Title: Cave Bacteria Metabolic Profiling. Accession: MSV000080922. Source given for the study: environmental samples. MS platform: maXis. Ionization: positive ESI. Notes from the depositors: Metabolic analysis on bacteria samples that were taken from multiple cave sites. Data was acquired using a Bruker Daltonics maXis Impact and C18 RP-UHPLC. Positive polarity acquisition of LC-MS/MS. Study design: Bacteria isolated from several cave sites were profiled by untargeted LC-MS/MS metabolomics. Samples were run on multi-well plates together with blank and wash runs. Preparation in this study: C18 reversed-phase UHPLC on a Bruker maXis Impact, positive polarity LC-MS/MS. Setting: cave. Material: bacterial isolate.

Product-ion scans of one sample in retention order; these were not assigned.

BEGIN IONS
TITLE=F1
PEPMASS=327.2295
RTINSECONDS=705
115.9653 161
116.9695 138
215.8898 357
220.8669 201
230.8639 137
233.9000 391
238.8815 173
243.8827 158
261.8990 200
327.2300 999
END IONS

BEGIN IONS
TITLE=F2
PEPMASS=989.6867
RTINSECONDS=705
99.0816 123
117.0918 120
186.1239 89
233.1736 92
389.2553 96
621.4239 153
679.4554 136
737.4985 95
911.6255 116
989.6838 999
END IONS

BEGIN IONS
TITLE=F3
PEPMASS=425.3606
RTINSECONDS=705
116.9751 359
158.9956 176
172.9910 265
173.0080 216
174.9902 271
177.0063 197
181.0295 207
185.0124 291
189.0093 256
425.3620 999
END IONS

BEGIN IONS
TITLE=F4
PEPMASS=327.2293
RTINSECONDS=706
202.8693 141
210.8851 155
215.8884 506
220.8703 130
228.8937 121
233.9010 242
235.8979 143
243.8813 185
325.2153 157
327.2292 999
END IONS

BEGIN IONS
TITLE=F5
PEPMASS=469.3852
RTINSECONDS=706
166.9931 108
169.0363 97
172.9873 180
177.1691 136
189.0051 139
201.0195 93
206.9641 95
425.1751 107
467.3342 97
469.3859 999
END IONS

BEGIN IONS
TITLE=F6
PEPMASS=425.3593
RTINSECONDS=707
116.9745 188
117.9595 235
157.0178 184
170.9954 172
174.9914 171
185.0113 181
189.0087 194
199.0018 207
337.1634 164
425.3600 999
END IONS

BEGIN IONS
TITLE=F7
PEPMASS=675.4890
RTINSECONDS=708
81.0694 84
93.0663 71
117.0929 79
118.9631 70
337.1671 73
368.1989 74
443.1661 86
537.4907 110
577.7241 70
675.4907 999
END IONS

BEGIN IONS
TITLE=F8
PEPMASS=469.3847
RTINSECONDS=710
109.1040 198
116.9876 105
135.1196 105
165.1335 186
185.0098 153
217.0440 118
262.0426 105
269.2280 112
423.2027 126
469.3853 999
END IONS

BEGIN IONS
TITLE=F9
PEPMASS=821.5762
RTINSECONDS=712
84.0512 53
135.1196 118
282.2118 61
511.3127 78
523.3214 112
525.3174 56
539.3193 207
645.5399 110
819.5957 519
821.5731 999
END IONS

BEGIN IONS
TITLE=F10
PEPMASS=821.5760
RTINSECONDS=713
139.1183 78
165.0927 78
523.3244 97
525.2923 149
537.3412 195
539.3231 92
555.3093 76
819.5967 712
819.7762 71
821.5762 999
END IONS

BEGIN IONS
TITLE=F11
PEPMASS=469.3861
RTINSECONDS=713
109.1036 138
170.9957 202
181.0584 130
190.9982 175
227.0449 134
325.0008 162
413.2203 123
423.2011 155
467.5400 126
469.3872 999
END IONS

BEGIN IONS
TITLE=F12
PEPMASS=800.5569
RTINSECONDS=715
201.0783 245
253.2553 356
327.2888 999
328.2922 252
339.2899 708
489.3424 250
501.3427 250
665.4681 331
666.4683 250
667.4595 273
END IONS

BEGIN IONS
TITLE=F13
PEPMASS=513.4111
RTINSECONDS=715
177.8285 120
256.2623 331
257.2602 148
283.2633 225
283.3013 143
284.2712 175
316.2805 118
408.8019 112
465.3468 110
513.4121 999
END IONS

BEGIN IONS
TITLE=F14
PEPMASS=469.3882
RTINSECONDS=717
95.0888 116
109.1018 110
118.9674 140
131.0007 121
199.0600 109
203.0295 109
245.0334 110
313.0332 109
466.5333 132
469.3874 999
END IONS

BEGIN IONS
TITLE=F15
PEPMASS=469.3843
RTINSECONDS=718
81.0372 78
81.0730 101
170.9958 180
190.9988 72
199.0031 112
199.0292 73
231.0345 97
413.2190 121
466.5444 90
469.3856 999
END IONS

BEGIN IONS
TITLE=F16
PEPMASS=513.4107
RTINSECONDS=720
123.0782 75
123.1179 75
131.0130 84
156.0311 73
184.9654 70
256.2650 105
283.2622 168
369.1377 76
511.1217 75
513.4106 999
END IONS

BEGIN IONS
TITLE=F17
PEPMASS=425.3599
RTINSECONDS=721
116.9725 260
143.0079 268
158.9969 181
167.0319 217
170.9948 247
171.0320 204
174.9895 398
178.9983 300
185.0098 249
425.3615 999
END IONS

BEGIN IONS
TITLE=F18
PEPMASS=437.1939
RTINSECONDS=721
116.9875 168
145.0149 134
156.9835 157
167.0367 199
177.0011 216
221.0921 130
327.2307 160
331.2150 130
348.2268 139
437.1912 999
END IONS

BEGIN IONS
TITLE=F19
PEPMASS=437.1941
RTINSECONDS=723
147.0133 110
149.0278 124
181.0530 108
235.2444 112
245.2321 108
277.3112 122
325.3053 129
329.1960 132
355.2701 119
437.1931 999
END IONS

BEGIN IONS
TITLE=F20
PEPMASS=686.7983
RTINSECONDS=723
117.0911 278
186.1253 134
221.0854 152
342.2228 156
389.2496 232
409.7673 143
430.0872 148
438.2922 152
447.3029 226
686.7988 999
END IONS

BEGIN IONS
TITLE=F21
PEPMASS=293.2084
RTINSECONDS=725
115.9645 999
117.9591 563
133.9761 148
147.0856 86
152.9872 80
158.9623 88
159.8155 77
196.0204 101
211.9480 138
229.9568 423
END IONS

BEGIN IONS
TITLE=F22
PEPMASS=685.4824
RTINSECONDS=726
221.0838 561
341.0176 398
355.0684 891
359.0298 999
389.2516 436
438.2906 721
447.2922 548
496.3228 493
505.3344 481
563.3765 436
END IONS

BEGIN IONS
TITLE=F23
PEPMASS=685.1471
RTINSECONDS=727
117.0923 632
147.0657 587
221.0850 999
239.0929 783
341.0117 738
355.0722 590
359.0295 945
438.2862 655
438.7908 945
679.4610 771
END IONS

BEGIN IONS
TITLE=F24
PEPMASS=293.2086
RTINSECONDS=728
87.9385 98
115.9640 999
117.9597 407
119.9548 191
135.9689 144
160.9886 96
172.0918 88
211.9435 167
247.9676 136
277.1589 91
END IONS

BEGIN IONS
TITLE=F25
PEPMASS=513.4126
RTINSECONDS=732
131.0927 165
149.0253 125
250.9899 122
256.2651 262
257.2685 157
283.2694 203
284.2623 137
302.2155 117
375.1349 112
513.4145 999
END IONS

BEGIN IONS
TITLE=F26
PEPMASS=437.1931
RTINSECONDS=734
139.0784 168
170.9850 171
173.0082 239
185.9887 155
199.0054 146
229.0871 157
327.2394 204
328.1978 151
331.1825 173
437.1911 999
END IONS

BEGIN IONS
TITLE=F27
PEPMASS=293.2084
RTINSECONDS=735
96.0799 101
107.0454 96
107.0845 107
109.0732 95
113.0989 101
115.9648 999
115.9900 99
117.9598 687
178.1122 136
249.1322 99
END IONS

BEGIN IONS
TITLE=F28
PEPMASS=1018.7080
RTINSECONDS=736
97.0683 105
101.0985 96
117.0939 137
157.1052 169
233.1736 107
621.4247 171
679.4610 95
737.5062 276
795.5543 218
1018.7040 999
END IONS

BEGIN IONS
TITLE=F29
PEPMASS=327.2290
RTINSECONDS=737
126.9672 148
202.8681 80
210.8851 69
211.8828 87
215.8901 164
217.8857 104
233.9003 102
243.8854 141
325.2131 108
327.2303 999
END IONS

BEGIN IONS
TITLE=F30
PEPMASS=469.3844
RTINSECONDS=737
171.0280 63
172.9872 107
182.9756 83
217.0426 77
223.0975 81
225.0405 73
233.1483 66
241.0801 65
466.5294 135
469.3851 999
END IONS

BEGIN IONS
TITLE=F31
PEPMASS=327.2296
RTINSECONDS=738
118.9695 107
192.8724 145
210.8836 258
212.8812 125
215.8882 143
230.8701 117
233.9002 183
238.8789 167
263.8915 109
327.2291 999
END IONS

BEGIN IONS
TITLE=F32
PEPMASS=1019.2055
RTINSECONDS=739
117.0929 187
157.1054 160
157.1220 279
175.1298 120
186.1231 153
621.4198 168
680.4550 99
737.5052 116
853.6075 196
1019.2092 999
END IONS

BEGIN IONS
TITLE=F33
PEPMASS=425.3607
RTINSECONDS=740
97.0996 181
131.0020 128
151.0022 139
156.9792 155
169.0326 128
174.9877 128
185.0119 165
199.0247 128
213.0411 148
425.3611 999
END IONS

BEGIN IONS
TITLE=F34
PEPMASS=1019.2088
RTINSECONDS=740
99.0815 169
117.0865 141
175.1320 191
244.1749 151
564.3730 176
621.4164 156
737.4989 201
738.5254 139
795.5518 217
1019.2085 999
END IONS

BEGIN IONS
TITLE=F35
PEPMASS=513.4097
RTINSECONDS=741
101.0705 100
156.1379 83
257.2702 130
283.2627 164
299.0894 84
308.8131 83
343.2299 84
403.2146 96
415.2615 99
513.4117 999
END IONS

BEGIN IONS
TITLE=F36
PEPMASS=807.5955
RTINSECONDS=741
109.0973 53
262.1359 50
343.2254 53
393.2308 56
523.3179 115
525.3394 113
526.3392 54
583.9084 53
606.5743 57
807.5939 999
END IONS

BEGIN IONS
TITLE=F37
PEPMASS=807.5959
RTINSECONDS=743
145.0460 37
342.3735 46
523.3214 96
525.3406 144
526.3417 42
645.5414 38
646.5487 57
753.0671 41
803.8954 39
807.5955 999
END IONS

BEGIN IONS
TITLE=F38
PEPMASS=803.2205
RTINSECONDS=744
215.1447 485
339.2849 624
467.3135 579
525.3443 546
554.3716 567
554.3888 779
605.5441 404
612.4151 440
737.5187 408
803.2188 999
END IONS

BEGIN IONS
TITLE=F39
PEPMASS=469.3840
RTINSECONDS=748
123.1201 78
139.0152 79
173.0161 80
189.0073 79
201.0252 74
273.1135 74
365.2072 74
413.2995 86
430.1712 76
469.3849 999
END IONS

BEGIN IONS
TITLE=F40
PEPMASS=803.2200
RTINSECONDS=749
99.0794 159
117.0974 157
339.2914 140
438.2869 252
447.2918 246
496.3267 175
525.3470 201
737.4806 153
800.4894 140
803.2227 999
END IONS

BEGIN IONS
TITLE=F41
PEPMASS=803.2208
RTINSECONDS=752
186.1253 222
233.0786 163
389.2506 206
438.2925 169
554.3721 173
583.3911 222
621.4050 167
699.4809 225
800.4905 270
803.2222 999
END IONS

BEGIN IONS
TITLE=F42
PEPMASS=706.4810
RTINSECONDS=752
87.0441 274
328.2372 199
409.7660 208
438.2860 189
438.7895 218
467.3106 161
505.3514 172
612.4089 174
679.4769 161
706.4829 999
END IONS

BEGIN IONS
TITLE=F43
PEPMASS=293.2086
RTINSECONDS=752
115.9646 999
116.9875 112
117.9605 741
119.9570 136
132.0731 93
133.9752 220
178.1175 110
211.9469 294
229.9592 247
252.9702 90
END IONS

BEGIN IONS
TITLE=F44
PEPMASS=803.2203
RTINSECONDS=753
117.0908 319
175.1350 232
438.2805 361
467.3122 203
496.3259 237
554.8682 215
737.4960 213
795.5456 201
799.5276 186
803.2219 999
END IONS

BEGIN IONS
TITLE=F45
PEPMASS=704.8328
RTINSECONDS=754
313.1983 640
351.2183 696
371.2449 905
438.2946 844
447.2916 850
505.3375 789
525.3528 999
525.8538 850
583.3880 706
701.5291 624
END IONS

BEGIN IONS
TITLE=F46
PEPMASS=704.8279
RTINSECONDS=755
186.1225 999
373.2324 545
389.2561 934
409.7768 721
438.7748 676
447.2908 555
467.3040 540
505.3282 585
525.3402 570
679.4559 535
END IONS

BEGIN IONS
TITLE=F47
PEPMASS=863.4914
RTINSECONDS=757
270.9887 79
299.1511 84
438.3168 91
581.2294 220
609.2508 163
803.1680 82
804.2443 85
861.2556 132
861.9469 76
863.4941 999
END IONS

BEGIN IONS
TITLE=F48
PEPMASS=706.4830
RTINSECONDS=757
117.0914 66
157.1061 64
313.1966 78
409.7691 66
437.1865 66
438.2929 134
525.3591 104
583.3948 90
680.4576 70
706.4796 999
END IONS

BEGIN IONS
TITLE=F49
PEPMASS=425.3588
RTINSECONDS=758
150.9850 113
156.9805 141
173.0124 357
185.0108 153
198.9994 218
199.0290 159
227.0607 147
241.0815 132
343.1931 138
425.3589 999
END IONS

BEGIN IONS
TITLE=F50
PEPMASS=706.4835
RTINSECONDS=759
313.2043 92
351.2238 101
389.2520 96
409.2677 126
409.7678 145
447.2920 154
467.3016 96
496.3298 101
563.3773 101
706.4800 999
END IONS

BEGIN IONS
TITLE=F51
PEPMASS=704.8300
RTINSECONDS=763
233.1843 431
389.2501 529
409.2662 999
438.7899 462
447.2925 475
467.3062 669
525.3476 431
525.8483 439
621.4252 434
679.4663 480
END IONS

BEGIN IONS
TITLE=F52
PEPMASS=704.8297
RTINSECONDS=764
157.1089 716
186.1232 594
409.2667 585
447.2924 999
467.3071 630
467.8120 755
496.8268 642
505.3307 646
621.4170 679
679.4617 570
END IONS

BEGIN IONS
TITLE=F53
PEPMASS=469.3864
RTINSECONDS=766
84.0548 75
101.0784 93
145.0005 75
154.0239 76
199.0327 149
264.0444 82
339.1710 104
436.4045 80
466.5329 129
469.3842 999
END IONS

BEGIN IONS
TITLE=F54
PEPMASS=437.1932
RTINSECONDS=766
119.9188 142
146.1132 130
209.0079 119
237.0678 121
267.1120 143
301.1725 125
371.2218 121
398.2399 134
435.3301 147
437.1945 999
END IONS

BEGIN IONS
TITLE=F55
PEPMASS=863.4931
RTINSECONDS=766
191.9066 101
247.8288 106
380.2492 136
409.2649 122
582.2377 104
609.2715 115
610.2650 123
621.4337 115
861.5905 152
863.4911 999
END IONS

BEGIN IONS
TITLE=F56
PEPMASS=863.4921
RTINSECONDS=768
157.1479 173
219.0809 154
252.1436 125
496.3186 139
525.3387 125
581.2336 247
609.2649 150
758.5367 160
861.2471 152
863.4913 999
END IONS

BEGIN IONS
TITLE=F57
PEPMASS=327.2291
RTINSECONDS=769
115.9655 171
116.9711 112
215.8889 73
220.8698 101
228.8926 90
233.9018 135
235.8938 77
245.8777 108
325.2166 85
327.2286 999
END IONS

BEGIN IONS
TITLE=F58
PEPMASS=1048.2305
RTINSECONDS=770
100.1036 118
157.1006 100
233.1704 131
389.2441 97
447.2906 107
505.3262 118
737.4948 104
854.6098 89
1027.7234 87
1048.2296 999
END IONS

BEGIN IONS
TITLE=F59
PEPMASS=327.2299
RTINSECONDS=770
192.8749 177
210.8875 150
215.8901 111
220.8690 172
233.9017 117
238.8783 108
256.8910 88
263.8897 125
325.2119 242
327.2298 999
END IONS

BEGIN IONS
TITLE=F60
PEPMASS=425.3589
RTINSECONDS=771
131.0068 95
141.0191 111
156.9860 146
157.0210 106
170.9957 192
172.9873 134
174.9906 192
188.0111 111
199.0244 130
425.3614 999
END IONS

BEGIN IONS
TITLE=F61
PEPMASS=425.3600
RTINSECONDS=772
127.9820 122
172.9976 121
176.9938 131
185.0141 157
187.0055 126
187.0267 147
189.0076 240
200.9957 127
343.1978 130
425.3594 999
END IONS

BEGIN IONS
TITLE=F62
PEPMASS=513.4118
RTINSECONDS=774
95.0887 102
147.0831 119
192.1049 99
229.0840 93
256.2646 314
283.2633 190
327.2295 98
382.2441 98
510.3264 105
513.4126 999
END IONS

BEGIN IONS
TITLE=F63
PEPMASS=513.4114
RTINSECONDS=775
162.9896 87
214.1253 70
237.0219 71
239.2611 71
256.2645 196
284.2722 90
345.1336 84
395.1802 75
407.2076 71
513.4125 999
END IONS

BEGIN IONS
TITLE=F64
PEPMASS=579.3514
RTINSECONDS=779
115.9642 137
119.0866 137
163.0968 115
184.0231 129
202.0267 109
237.0800 147
272.1122 141
281.1440 141
537.3016 117
579.3470 999
END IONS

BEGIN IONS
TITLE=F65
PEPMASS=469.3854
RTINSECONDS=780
163.9758 69
247.0595 69
287.1618 69
335.1880 70
339.1967 76
415.2614 82
427.2309 77
467.3298 87
467.5375 83
469.3850 999
END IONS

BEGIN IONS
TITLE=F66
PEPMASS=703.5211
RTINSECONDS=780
117.0931 152
322.1989 191
438.2950 287
467.3074 175
496.8286 204
554.3803 149
621.4109 195
679.4658 221
680.4728 155
703.5248 999
END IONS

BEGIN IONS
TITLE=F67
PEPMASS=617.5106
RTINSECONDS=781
99.0800 443
185.9643 372
222.8868 443
243.9482 390
272.1746 402
336.2296 384
437.1857 402
539.9980 999
558.0210 591
617.5170 969
END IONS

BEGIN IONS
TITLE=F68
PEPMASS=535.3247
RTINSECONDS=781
95.0093 174
255.1067 224
282.2773 190
336.7912 210
336.8276 149
353.7990 146
363.7839 155
533.3088 199
533.3729 231
535.3265 999
END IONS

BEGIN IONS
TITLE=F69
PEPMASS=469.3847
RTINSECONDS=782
90.9784 67
140.0670 87
156.0436 69
184.9898 68
206.1214 79
337.1160 79
339.1555 69
466.5381 137
466.5508 111
469.3837 999
END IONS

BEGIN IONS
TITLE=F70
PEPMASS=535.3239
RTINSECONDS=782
138.0536 150
190.8722 179
190.9716 150
248.8907 148
282.2771 252
319.7993 145
329.1310 158
381.7923 160
393.3097 187
535.3236 999
END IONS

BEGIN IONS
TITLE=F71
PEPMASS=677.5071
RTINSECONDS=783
169.1060 62
210.0726 76
327.2283 121
366.1419 61
389.1577 61
427.1593 62
473.1703 95
661.8349 64
675.4676 100
677.5074 999
END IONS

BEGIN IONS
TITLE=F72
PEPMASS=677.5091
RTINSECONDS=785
90.9784 155
264.1834 122
311.1613 106
365.2107 104
502.1734 138
537.4747 143
615.4526 111
662.6125 107
675.5567 237
677.5067 999
END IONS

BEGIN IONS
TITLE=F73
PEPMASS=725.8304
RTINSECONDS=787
97.0643 216
118.0909 194
273.7016 209
373.2413 272
409.7790 324
467.3047 252
685.4355 511
686.4453 347
706.8141 196
725.8303 999
END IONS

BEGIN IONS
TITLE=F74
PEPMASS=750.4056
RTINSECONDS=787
373.2283 46
475.2828 44
580.2875 43
706.8127 53
709.3798 999
710.3824 502
711.3786 509
712.3806 151
713.3891 48
726.4955 47
END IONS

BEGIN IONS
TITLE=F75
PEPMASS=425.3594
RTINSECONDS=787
140.9954 164
170.9946 207
173.0065 139
184.9864 161
189.0040 142
191.0006 162
198.9965 144
199.0295 135
209.0930 135
425.3600 999
END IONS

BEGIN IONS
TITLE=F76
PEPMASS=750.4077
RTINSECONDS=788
693.3559 36
695.3428 28
709.3796 999
710.3835 436
710.5815 26
711.3807 637
712.3789 162
713.3809 27
725.4779 25
725.8390 33
END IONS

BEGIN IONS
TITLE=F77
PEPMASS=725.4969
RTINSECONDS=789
186.1296 186
195.0031 165
381.2578 152
389.2492 165
409.2685 179
438.2984 205
439.2902 214
685.4356 355
686.4267 243
725.5000 999
END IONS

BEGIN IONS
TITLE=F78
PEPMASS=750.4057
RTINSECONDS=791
165.0977 22
344.2260 21
693.3472 28
709.3799 999
710.3829 516
711.3807 459
712.3831 119
725.4960 23
END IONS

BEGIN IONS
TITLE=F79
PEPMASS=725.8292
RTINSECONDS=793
313.1936 73
371.2302 71
438.2911 91
447.2892 90
467.3093 77
563.3951 78
685.4319 145
686.4423 90
699.4650 66
725.8309 999
END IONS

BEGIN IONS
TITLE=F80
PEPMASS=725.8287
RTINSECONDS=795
99.0800 55
117.0937 68
186.1215 52
313.1991 56
380.2416 54
389.2517 98
409.2689 112
496.3225 65
621.4166 60
725.8290 999
END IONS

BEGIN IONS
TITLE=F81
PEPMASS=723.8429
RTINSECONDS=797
186.1219 668
380.2511 587
389.2531 597
409.2651 974
438.2831 999
447.2935 668
467.3051 619
467.8120 704
583.3898 725
685.4396 626
END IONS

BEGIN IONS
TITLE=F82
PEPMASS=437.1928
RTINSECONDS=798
90.9740 132
104.0092 138
116.9725 132
156.9811 124
183.0376 149
301.1790 128
301.2728 130
389.2652 126
435.3313 173
437.1922 999
END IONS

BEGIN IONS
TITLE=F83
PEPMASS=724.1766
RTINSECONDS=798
351.2241 459
389.2459 374
438.2891 600
438.7930 432
447.2947 667
467.8133 382
525.3523 379
563.3782 407
679.4540 620
685.4347 999
END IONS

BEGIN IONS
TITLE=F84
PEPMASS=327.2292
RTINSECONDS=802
192.8715 113
210.8852 89
215.8920 164
220.8687 131
230.8692 133
233.9018 106
243.8853 108
253.9056 113
325.2144 112
327.2289 999
END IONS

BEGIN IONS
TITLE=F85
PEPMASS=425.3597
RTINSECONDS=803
101.0745 121
140.9973 128
173.0125 134
189.0058 349
199.0281 143
285.1333 121
337.0904 114
341.1959 174
405.1728 112
425.3590 999
END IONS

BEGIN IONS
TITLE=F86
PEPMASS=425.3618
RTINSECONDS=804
116.9854 123
145.0078 133
157.0168 147
172.9899 135
174.9888 243
187.0272 162
213.0401 145
232.0723 167
423.2368 142
425.3584 999
END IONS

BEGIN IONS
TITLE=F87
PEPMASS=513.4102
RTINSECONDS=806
166.0569 90
184.8898 87
245.0237 100
256.2592 142
256.3147 113
271.1853 96
283.2674 133
306.3103 103
343.2201 205
513.4102 999
END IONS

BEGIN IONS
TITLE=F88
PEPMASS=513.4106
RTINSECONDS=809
189.0072 95
256.2654 251
274.2775 98
283.2605 142
284.2389 79
327.2262 153
351.3806 114
383.1155 90
469.3860 99
513.4128 999
END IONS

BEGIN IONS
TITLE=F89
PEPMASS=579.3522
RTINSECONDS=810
203.0283 81
248.1919 95
255.0573 145
325.2097 83
339.1822 89
362.1783 87
374.2429 82
453.2150 107
576.4587 93
579.3466 999
END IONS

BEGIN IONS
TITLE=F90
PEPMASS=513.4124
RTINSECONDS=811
100.1136 71
106.9509 72
212.0508 69
218.0789 87
218.9781 68
252.0964 70
256.2653 71
283.2561 70
343.2208 130
513.4127 999
END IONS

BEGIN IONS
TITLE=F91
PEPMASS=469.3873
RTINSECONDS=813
142.9922 95
193.0346 109
201.0238 130
250.1875 87
268.3091 89
331.1716 87
373.1394 92
466.5328 190
467.3213 95
469.3845 999
END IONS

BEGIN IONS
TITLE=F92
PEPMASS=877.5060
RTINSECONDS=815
313.2195 72
324.0338 71
331.0993 82
505.3144 74
595.2493 118
609.2664 100
611.2686 71
634.6948 73
713.3757 77
877.5063 999
END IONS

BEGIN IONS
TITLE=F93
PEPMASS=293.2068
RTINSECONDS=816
115.9642 999
116.9704 180
117.9590 592
119.9550 176
122.0791 167
211.1516 153
211.9460 301
229.9565 156
236.0774 127
278.1691 153
END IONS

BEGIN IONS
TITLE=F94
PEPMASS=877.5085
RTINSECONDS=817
117.0585 74
305.8617 89
310.8074 75
401.1498 79
595.2543 115
822.2219 98
822.5613 114
822.8912 90
823.5935 94
877.5087 999
END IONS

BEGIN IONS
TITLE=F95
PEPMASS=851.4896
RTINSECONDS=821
330.0476 77
339.2873 77
351.2255 75
569.2386 130
583.2576 100
584.2656 82
629.5061 152
685.4526 69
777.9909 161
851.4952 999
END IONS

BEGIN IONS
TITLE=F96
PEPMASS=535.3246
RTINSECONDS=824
85.0803 131
187.0338 118
244.9146 108
301.2072 106
318.7925 208
381.8091 134
392.2223 100
426.7888 119
487.3358 126
535.3256 999
END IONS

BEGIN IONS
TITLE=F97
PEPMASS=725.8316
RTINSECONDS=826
157.1031 94
380.2490 102
418.7890 93
421.2740 90
447.2864 145
448.3055 98
554.3712 96
685.4315 165
686.4418 201
725.8330 999
END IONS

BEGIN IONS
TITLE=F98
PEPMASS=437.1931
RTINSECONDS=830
124.0899 82
149.0325 89
169.1034 85
181.1599 84
186.2164 79
189.0071 117
303.1260 114
313.1653 83
435.3255 83
437.1917 999
END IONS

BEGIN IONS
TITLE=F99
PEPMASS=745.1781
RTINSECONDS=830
342.7134 224
409.2742 153
447.2957 216
448.2891 138
467.3133 215
496.3249 129
583.9082 123
679.4449 131
725.5151 119
745.1785 999
END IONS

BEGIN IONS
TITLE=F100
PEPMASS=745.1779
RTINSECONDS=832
186.1187 155
235.1648 75
447.2944 130
467.3033 109
496.3315 97
553.8761 106
621.4979 76
700.0799 76
738.5056 77
745.1746 999
END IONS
